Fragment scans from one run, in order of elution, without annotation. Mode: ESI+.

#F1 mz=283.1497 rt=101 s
283.152/1.00|265.140/0.20|
266.145/0.18|180.950/0.12|
216.028/0.12|217.077/0.10|
194.977/0.08|254.031/0.08|
223.088/0.07|153.052/0.07|
123.043/0.07|150.065/0.07|
273.038/0.07|150.984/0.06|
242.008/0.06|245.225/0.06|
149.060/0.06|203.061/0.06

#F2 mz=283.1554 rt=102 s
215.024/1.00|265.150/1.00|
205.126/0.80|223.102/0.76|
189.091/0.71|266.173/0.71|
179.067/0.68|217.078/0.68|
129.049/0.61|227.034/0.56|
237.054/0.56|248.974/0.56|
105.033/0.44|150.057/0.44|
181.048/0.44|225.112/0.44|
85.065/0.41|257.072/0.41

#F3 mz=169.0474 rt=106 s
169.049/1.00|141.054/0.39|
126.034/0.15|109.026/0.12|
111.006/0.05|111.044/0.05|
93.033/0.04|81.033/0.03|
127.032/0.03|132.047/0.03|
125.061/0.02|154.031/0.02|
110.066/0.02|153.021/0.02|
113.058/0.02|127.077/0.02|
142.055/0.01|85.026/0.01

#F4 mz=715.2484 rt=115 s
369.121/1.00|370.119/0.19|
137.061/0.15|224.947/0.15|
402.223/0.14|185.080/0.14|
283.026/0.13|522.596/0.12|
417.083/0.10|517.076/0.10|
278.085/0.10|311.315/0.10|
366.199/0.10|387.165/0.10|
237.072/0.09|293.032/0.09|
434.247/0.09|589.646/0.09

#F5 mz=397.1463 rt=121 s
397.148/1.00|352.112/0.14|
234.083/0.11|209.079/0.09|
185.043/0.09|167.073/0.07|
377.066/0.07|137.068/0.06|
263.112/0.06|197.018/0.05|
98.056/0.05|290.074/0.05|
362.047/0.05|244.139/0.05|
273.079/0.05|168.056/0.05|
222.055/0.05|313.092/0.05

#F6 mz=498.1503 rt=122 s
185.080/1.00|498.148/0.44|
281.100/0.14|153.055/0.11|
209.083/0.11|154.061/0.09|
227.095/0.09|403.096/0.07|
317.088/0.07|197.083/0.07|
115.037/0.06|133.050/0.06|
223.058/0.05|299.114/0.04|
186.083/0.04|268.073/0.04|
219.019/0.04|317.125/0.04

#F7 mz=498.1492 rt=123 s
185.081/1.00|498.148/0.78|
153.056/0.17|317.125/0.11|
209.078/0.11|186.085/0.10|
227.092/0.10|219.015/0.08|
445.096/0.07|154.062/0.07|
259.066/0.06|133.050/0.06|
115.037/0.06|325.082/0.06|
281.103/0.06|87.044/0.06|
317.081/0.06|201.006/0.05

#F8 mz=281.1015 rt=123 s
268.071/1.00|185.082/0.70|
259.062/0.50|277.077/0.49|
281.104/0.37|263.089/0.29|
153.055/0.27|211.054/0.23|
223.054/0.23|177.006/0.20|
169.048/0.16|232.057/0.15|
186.084/0.14|85.027/0.13|
154.060/0.13|161.015/0.12|
110.976/0.11|163.038/0.11

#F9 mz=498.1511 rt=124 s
185.080/1.00|498.151/0.67|
317.117/0.14|209.083/0.11|
281.105/0.11|125.060/0.10|
154.060/0.10|227.091/0.10|
186.083/0.09|313.064/0.09|
153.050/0.08|133.049/0.08|
268.067/0.08|169.047/0.08|
299.116/0.07|295.099/0.07|
351.106/0.06|453.126/0.06

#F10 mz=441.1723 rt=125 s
441.173/1.00|233.080/0.11|
185.071/0.04|305.970/0.04|
127.051/0.04|244.996/0.04|
259.079/0.04|416.096/0.03|
147.046/0.03|187.030/0.03|
148.924/0.03|210.995/0.03|
298.191/0.03|241.127/0.03|
196.995/0.03|287.055/0.03|
439.230/0.03|221.084/0.03

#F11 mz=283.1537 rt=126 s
283.150/1.00|265.148/0.21|
121.107/0.11|197.010/0.11|
237.045/0.10|154.132/0.09|
281.137/0.09|216.064/0.09|
174.064/0.09|260.184/0.08|
182.086/0.08|202.107/0.08|
155.103/0.08|121.069/0.07|
205.006/0.07|148.051/0.07|
177.095/0.07|128.057/0.07

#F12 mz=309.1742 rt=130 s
309.177/1.00|307.111/0.15|
204.044/0.14|307.174/0.12|
124.084/0.12|285.074/0.12|
297.112/0.10|107.051/0.10|
263.022/0.08|189.126/0.08|
188.046/0.08|195.111/0.08|
276.904/0.08|291.106/0.08|
161.959/0.08|263.165/0.08|
147.121/0.07|265.257/0.07

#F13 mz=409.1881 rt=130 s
391.188/1.00|407.187/1.00|
209.083/0.69|211.092/0.43|
384.062/0.41|358.116/0.40|
161.059/0.35|346.814/0.35|
392.211/0.34|311.000/0.30|
104.103/0.29|183.065/0.29|
341.049/0.29|260.054/0.28|
165.054/0.27|388.156/0.27|
111.043/0.26|249.070/0.26

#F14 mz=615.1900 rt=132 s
337.103/1.00|338.107/0.21|
301.071/0.10|339.121/0.04

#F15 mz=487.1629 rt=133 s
301.072/1.00|209.079/0.41|
302.077/0.20|303.069/0.10|
210.082/0.05|309.074/0.05|
243.055/0.04|343.148/0.04|
268.061/0.04|283.156/0.04|
304.091/0.04|275.056/0.04|
267.090/0.03|381.111/0.03|
163.075/0.03|299.128/0.03

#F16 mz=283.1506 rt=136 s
283.150/1.00|265.144/0.08|
281.137/0.08|99.046/0.03|
105.033/0.03|266.142/0.03|
264.993/0.02|121.103/0.02|
215.024/0.02|248.247/0.02|
205.035/0.02|266.092/0.02|
193.024/0.01|107.048/0.01|
143.145/0.01|167.067/0.01|
231.937/0.01|240.155/0.01

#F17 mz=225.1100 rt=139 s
225.113/1.00|207.136/0.16|
207.101/0.14|123.087/0.13|
195.097/0.11|167.054/0.11|
180.053/0.10|160.128/0.10|
107.084/0.10|179.109/0.10|
121.099/0.09|209.111/0.08|
113.024/0.08|213.005/0.08|
124.083/0.07|105.031/0.07|
147.119/0.07|161.131/0.07

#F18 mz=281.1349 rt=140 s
281.135/1.00|265.143/0.15|
279.099/0.06|222.166/0.04|
154.069/0.04|258.921/0.04|
151.032/0.04|248.064/0.04|
237.080/0.03|93.069/0.03|
93.036/0.03|227.156/0.03|
268.059/0.03|188.115/0.03|
225.094/0.03|165.052/0.03|
99.043/0.03|207.099/0.03

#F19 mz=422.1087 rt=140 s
422.104/1.00|124.039/0.44|
268.082/0.42|250.073/0.27|
137.021/0.19|404.093/0.15|
106.028/0.15|170.210/0.09|
285.155/0.08|247.153/0.08|
161.065/0.08|405.114/0.08|
233.078/0.08|237.051/0.07|
192.070/0.07|186.091/0.07|
314.199/0.07|291.104/0.06

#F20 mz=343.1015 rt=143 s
163.074/1.00|105.035/0.58|
181.051/0.37|164.080/0.12|
243.153/0.10|237.065/0.09|
341.185/0.08|325.094/0.07|
326.090/0.07|319.009/0.07|
273.229/0.07|213.099/0.06|
271.057/0.06|341.152/0.06|
299.089/0.06|121.063/0.06|
154.060/0.06|200.969/0.06

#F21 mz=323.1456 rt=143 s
323.147/1.00|321.131/0.17|
250.079/0.16|124.076/0.13|
215.092/0.13|152.068/0.13|
321.167/0.12|175.037/0.10|
99.040/0.10|186.089/0.10|
202.106/0.10|158.083/0.09|
221.048/0.09|222.024/0.09|
222.106/0.09|293.050/0.09|
193.134/0.09|280.098/0.09

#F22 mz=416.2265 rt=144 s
416.224/1.00|216.122/0.71|
159.067/0.23|149.059/0.21|
299.123/0.15|123.118/0.14|
123.047/0.13|169.089/0.12|
229.056/0.11|215.136/0.11|
252.035/0.11|371.284/0.11|
235.027/0.10|299.088/0.10|
105.035/0.09|298.105/0.09|
331.919/0.09|407.055/0.09

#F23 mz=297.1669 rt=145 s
297.169/1.00|295.115/0.17|
290.085/0.16|102.090/0.15|
181.081/0.13|193.136/0.13|
193.121/0.12|245.113/0.11|
210.119/0.10|257.234/0.10|
211.044/0.08|219.022/0.08|
138.063/0.08|133.049/0.08|
284.079/0.08|187.073/0.07|
101.060/0.07|295.181/0.07

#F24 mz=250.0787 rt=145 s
193.057/1.00|250.083/0.69|
215.155/0.41|110.976/0.40|
207.148/0.40|233.124/0.40|
241.072/0.38|197.015/0.36|
133.066/0.33|185.088/0.33|
145.052/0.29|159.069/0.29|
183.002/0.29|234.146/0.29|
181.036/0.28|237.067/0.28|
147.059/0.27|205.072/0.27

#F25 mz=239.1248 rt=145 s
239.123/1.00|216.028/0.12|
161.099/0.09|197.019/0.08|
189.059/0.08|220.100/0.08|
223.147/0.08|155.102/0.07|
196.962/0.07|156.041/0.07|
173.974/0.07|165.021/0.06|
223.116/0.06|123.981/0.06|
166.084/0.06|182.114/0.06|
163.101/0.06|221.114/0.06

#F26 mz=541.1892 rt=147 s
541.193/1.00|539.189/0.68|
283.151/0.32|281.133/0.24|
337.101/0.23|299.152/0.21|
395.484/0.17|234.081/0.17|
371.122/0.14|477.966/0.13|
313.089/0.13|413.161/0.12|
215.976/0.12|507.492/0.11|
516.493/0.11|539.257/0.11|
312.352/0.11|461.113/0.10

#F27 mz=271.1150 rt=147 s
271.115/1.00|247.031/0.11|
97.025/0.08|206.076/0.07|
139.054/0.05|174.988/0.05|
130.068/0.04|153.025/0.04|
166.999/0.04|165.046/0.04|
198.980/0.04|177.090/0.04|
194.049/0.04|251.114/0.04|
234.121/0.03|241.084/0.03|
236.047/0.03|164.063/0.03

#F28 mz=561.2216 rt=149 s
387.132/1.00|249.065/0.42|
231.054/0.27|388.135/0.19|
213.043/0.17|405.142/0.09|
389.130/0.05|337.106/0.05|
195.037/0.04

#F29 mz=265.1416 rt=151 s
207.098/1.00|195.052/0.57|
173.100/0.30|249.151/0.28|
106.031/0.26|215.029/0.25|
221.157/0.25|228.011/0.25|
195.230/0.23|208.109/0.23|
135.080/0.21|199.033/0.21|
202.110/0.18|160.996/0.17|
163.025/0.17|257.076/0.17|
185.043/0.16|194.886/0.15

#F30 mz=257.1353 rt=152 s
257.133/1.00|215.078/0.12|
128.116/0.12|181.085/0.11|
223.134/0.11|163.113/0.10|
163.072/0.09|135.082/0.09|
138.098/0.09|211.140/0.09|
247.123/0.08|133.090/0.08|
139.115/0.08|248.113/0.08|
121.103/0.08|177.126/0.08|
121.063/0.08|165.048/0.08

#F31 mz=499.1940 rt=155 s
499.196/1.00|497.245/0.17|
496.245/0.10|408.145/0.07|
497.188/0.06|496.689/0.06|
153.019/0.06|181.059/0.05|
283.083/0.05|185.042/0.05|
185.078/0.04|496.197/0.04|
155.073/0.04|198.097/0.04|
339.141/0.04|197.017/0.04|
225.085/0.04|325.091/0.04

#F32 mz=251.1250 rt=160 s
251.127/1.00|123.085/0.10|
204.088/0.07|147.078/0.06|
195.054/0.06|231.142/0.06|
243.086/0.06|85.068/0.06|
109.093/0.06|127.075/0.06|
211.080/0.05|233.149/0.05|
140.983/0.05|183.032/0.05|
201.010/0.05|249.043/0.05|
115.056/0.05|81.022/0.05

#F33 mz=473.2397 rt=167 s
473.238/1.00|223.075/0.23|
255.102/0.21|297.111/0.20|
114.103/0.09|298.112/0.06|
315.125/0.06|456.205/0.06|
279.138/0.05|471.161/0.05|
195.086/0.04|256.103/0.04|
265.138/0.04|376.128/0.03|
97.074/0.03|224.083/0.03|
316.120/0.03|414.198/0.03

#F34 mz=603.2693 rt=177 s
415.164/1.00|263.081/0.41|
245.069/0.33|416.166/0.22|
227.058/0.18|433.174/0.06|
264.086/0.04|209.049/0.04|
417.172/0.04|246.074/0.03

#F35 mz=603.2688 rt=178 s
415.163/1.00|263.081/0.28|
395.202/0.25|245.068/0.24|
365.136/0.22|416.166/0.18|
233.075/0.15|600.272/0.14|
246.069/0.09|264.081/0.09|
227.058/0.09|211.169/0.08|
417.189/0.08|267.150/0.07|
396.212/0.07|601.320/0.07|
181.049/0.07|291.121/0.06

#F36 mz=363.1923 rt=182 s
363.188/1.00|361.169/0.35|
347.330/0.16|127.076/0.15|
105.034/0.14|124.083/0.14|
197.009/0.13|345.168/0.13|
210.062/0.12|249.187/0.12|
315.703/0.11|213.104/0.11|
292.117/0.11|133.081/0.11|
180.068/0.11|215.021/0.11|
304.076/0.11|187.000/0.10

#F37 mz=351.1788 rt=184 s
351.177/1.00|349.162/0.08|
148.072/0.07|159.118/0.06|
333.189/0.05|271.155/0.05|
135.094/0.04|349.210/0.04|
165.096/0.04|235.135/0.04|
261.140/0.04|286.112/0.04|
339.124/0.04|125.060/0.03|
266.082/0.03|238.045/0.03|
173.092/0.03|137.062/0.03

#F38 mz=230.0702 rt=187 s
230.071/1.00|105.033/0.50|
197.012/0.35|215.023/0.32|
149.060/0.23|179.002/0.13|
150.063/0.13|106.038/0.09|
163.028/0.08|160.992/0.08|
181.038/0.06|225.065/0.04|
145.019/0.03|207.051/0.03|
212.096/0.03|199.017/0.03|
198.009/0.03|180.006/0.03

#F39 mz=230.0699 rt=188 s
230.070/1.00|105.033/0.58|
215.022/0.40|197.013/0.37|
179.002/0.22|149.059/0.21|
150.063/0.14|225.066/0.08|
207.050/0.07|106.036/0.07|
181.037/0.06|160.990/0.06|
163.023/0.05|151.062/0.04|
198.014/0.03|214.988/0.03|
216.028/0.02|213.182/0.02

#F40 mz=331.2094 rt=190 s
331.209/1.00|149.059/0.50|
329.196/0.11|228.114/0.04|
284.223/0.03|240.069/0.03|
101.058/0.03|277.184/0.02|
225.098/0.02|312.113/0.02|
279.112/0.02|106.037/0.02|
158.105/0.02|193.123/0.02|
276.070/0.02|125.059/0.02|
151.098/0.02|257.077/0.02

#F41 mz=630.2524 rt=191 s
630.253/1.00|268.080/0.53|
137.060/0.33|181.050/0.25|
124.040/0.21|269.088/0.18|
598.232/0.17|365.188/0.15|
337.199/0.15|385.190/0.13|
628.267/0.12|628.310/0.12|
247.084/0.11|267.125/0.11|
231.100/0.10|369.207/0.10|
147.039/0.10|401.189/0.10

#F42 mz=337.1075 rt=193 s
337.103/1.00|335.182/0.12|
257.128/0.02|221.078/0.02|
335.143/0.01|279.115/0.01|
286.128/0.01|185.086/0.01|
263.101/0.01|297.116/0.01|
152.992/0.01|307.041/0.01|
335.231/0.01|165.142/0.01|
152.024/0.01|127.106/0.01|
95.087/0.01|190.973/0.01

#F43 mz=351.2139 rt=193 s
351.214/1.00|349.164/0.10|
333.202/0.07|294.150/0.04|
293.178/0.03|293.121/0.03|
207.139/0.03|235.102/0.03|
207.094/0.03|212.062/0.03|
335.229/0.03|167.071/0.02|
187.119/0.02|164.071/0.02|
315.143/0.02|185.096/0.02|
248.166/0.02|132.011/0.02

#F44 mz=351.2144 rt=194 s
351.213/1.00|349.162/0.13|
333.206/0.08|349.189/0.07|
235.096/0.04|334.293/0.03|
293.138/0.03|125.058/0.03|
277.102/0.03|123.040/0.03|
167.070/0.02|247.080/0.02|
346.267/0.02|306.198/0.02|
317.221/0.02|333.089/0.02|
124.918/0.02|135.038/0.02

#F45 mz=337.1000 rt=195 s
335.181/1.00|303.136/0.12|
257.125/0.11|286.133/0.10|
229.135/0.08|275.129/0.08|
285.129/0.07|185.099/0.05|
303.216/0.05|278.122/0.05|
173.127/0.05|304.818/0.05|
214.077/0.05|227.030/0.05|
142.090/0.05|105.035/0.05|
176.054/0.05|290.148/0.05

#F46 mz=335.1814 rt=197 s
335.183/1.00|149.057/0.10|
150.063/0.07|333.174/0.05|
333.131/0.04|265.134/0.04|
137.095/0.04|319.197/0.04|
238.099/0.04|313.075/0.03|
181.046/0.03|311.115/0.03|
197.014/0.03|285.124/0.03|
286.135/0.03|319.156/0.03|
255.073/0.03|257.125/0.03

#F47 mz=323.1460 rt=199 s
323.146/1.00|321.168/0.16|
136.072/0.05|150.088/0.05|
303.180/0.03|151.077/0.03|
281.174/0.03|205.120/0.02|
293.181/0.02|168.107/0.02|
126.092/0.02|221.080/0.02|
178.088/0.02|253.146/0.02|
169.096/0.02|205.082/0.02|
250.097/0.02|221.016/0.02

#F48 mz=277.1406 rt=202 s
277.140/1.00|217.110/0.09|
190.065/0.09|186.049/0.08|
161.130/0.07|258.104/0.07|
87.070/0.06|129.092/0.06|
251.077/0.06|165.049/0.06|
232.113/0.06|219.098/0.06|
229.115/0.06|231.945/0.05|
222.043/0.05|233.066/0.05|
261.021/0.05|133.066/0.05

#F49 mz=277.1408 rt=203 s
277.138/1.00|150.060/0.13|
221.082/0.10|218.108/0.10|
222.106/0.10|241.183/0.09|
173.065/0.08|238.109/0.08|
105.032/0.08|250.048/0.08|
125.058/0.07|236.123/0.07|
219.134/0.07|275.097/0.07|
189.101/0.06|217.088/0.06|
121.100/0.06|237.133/0.06

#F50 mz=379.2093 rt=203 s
379.208/1.00|377.169/0.18|
203.891/0.14|321.162/0.13|
277.100/0.12|377.197/0.12|
311.119/0.11|371.181/0.11|
306.136/0.11|111.081/0.10|
153.088/0.10|197.024/0.10|
225.092/0.10|320.052/0.10|
263.230/0.10|325.198/0.10|
145.060/0.09|321.073/0.09

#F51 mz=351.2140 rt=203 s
351.213/1.00|349.198/0.42|
349.167/0.22|183.093/0.10|
247.129/0.09|334.203/0.09|
151.042/0.07|223.097/0.07|
243.095/0.06|299.124/0.06|
173.008/0.06|311.181/0.06|
284.122/0.06|100.953/0.05|
190.122/0.05|191.051/0.05|
312.068/0.05|174.122/0.05

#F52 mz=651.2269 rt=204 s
337.105/1.00|338.107/0.18|
335.185/0.10|339.107/0.05|
336.180/0.03

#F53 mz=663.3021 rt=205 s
139.077/1.00|301.128/0.98|
121.063/0.48|351.175/0.37|
337.105/0.34|157.085/0.33|
181.050/0.30|302.132/0.23|
349.162/0.20|351.217/0.19|
327.159/0.17|397.265/0.17|
296.130/0.16|137.059/0.15|
329.145/0.14|283.108/0.13|
457.118/0.13|325.094/0.12

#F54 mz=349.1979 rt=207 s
349.200/1.00|303.131/0.09|
347.178/0.06|288.052/0.06|
304.133/0.06|257.132/0.05|
207.134/0.04|240.101/0.04|
193.064/0.04|109.072/0.04|
245.123/0.04|219.865/0.03|
306.159/0.03|331.035/0.03|
275.000/0.03|219.085/0.03|
137.098/0.03|189.127/0.03

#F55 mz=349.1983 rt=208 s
349.199/1.00|245.119/0.11|
303.134/0.09|93.071/0.09|
305.091/0.08|347.179/0.08|
168.154/0.07|133.064/0.07|
291.152/0.07|289.184/0.06|
173.112/0.05|288.199/0.05|
242.049/0.05|274.743/0.05|
313.117/0.05|213.750/0.05|
153.056/0.05|333.190/0.05

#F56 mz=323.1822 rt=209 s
323.182/1.00|321.165/0.18|
307.140/0.09|280.123/0.08|
321.133/0.07|123.040/0.07|
307.187/0.07|249.067/0.07|
305.101/0.06|121.103/0.06|
210.148/0.06|187.111/0.05|
190.077/0.05|254.066/0.05|
287.144/0.05|127.072/0.05|
151.126/0.05|167.087/0.05

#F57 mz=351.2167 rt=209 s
351.212/1.00|349.201/0.87|
349.165/0.16|207.144/0.10|
207.212/0.08|156.099/0.08|
134.106/0.08|124.033/0.08|
257.130/0.08|192.101/0.07|
99.046/0.07|154.124/0.07|
184.076/0.07|303.134/0.07|
154.052/0.06|203.021/0.06|
297.141/0.06|315.202/0.06

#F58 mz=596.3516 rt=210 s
593.332/1.00|344.170/0.93|
343.165/0.70|345.174/0.41|
594.338/0.41|285.158/0.19|
468.248/0.15|469.256/0.14|
470.268/0.12|596.349/0.11|
211.123/0.08|346.178/0.05|
271.145/0.04|225.137/0.03|
270.136/0.03|212.128/0.03

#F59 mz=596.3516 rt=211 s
344.172/1.00|593.330/0.97|
343.164/0.54|345.178/0.49|
594.337/0.46|470.265/0.39|
596.355/0.32|285.158/0.19|
469.253/0.18|468.251/0.15|
225.137/0.10|211.125/0.09|
346.185/0.09|184.075/0.07|
593.268/0.07|271.143/0.07|
337.106/0.07|286.166/0.06

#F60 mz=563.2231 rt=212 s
337.103/1.00|338.114/0.26|
249.107/0.24|251.129/0.20|
249.154/0.16|339.092/0.14|
561.242/0.13|352.224/0.12|
351.175/0.11|365.138/0.10|
530.197/0.09|263.040/0.09|
253.148/0.09|480.008/0.08|
554.723/0.08|539.657/0.08|
101.058/0.08|474.150/0.08

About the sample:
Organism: Homo sapiens
Mass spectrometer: maXis
Material: feces
Title: Danone fermentation study
Tags: fecal, fermentation, fermented foods
Repository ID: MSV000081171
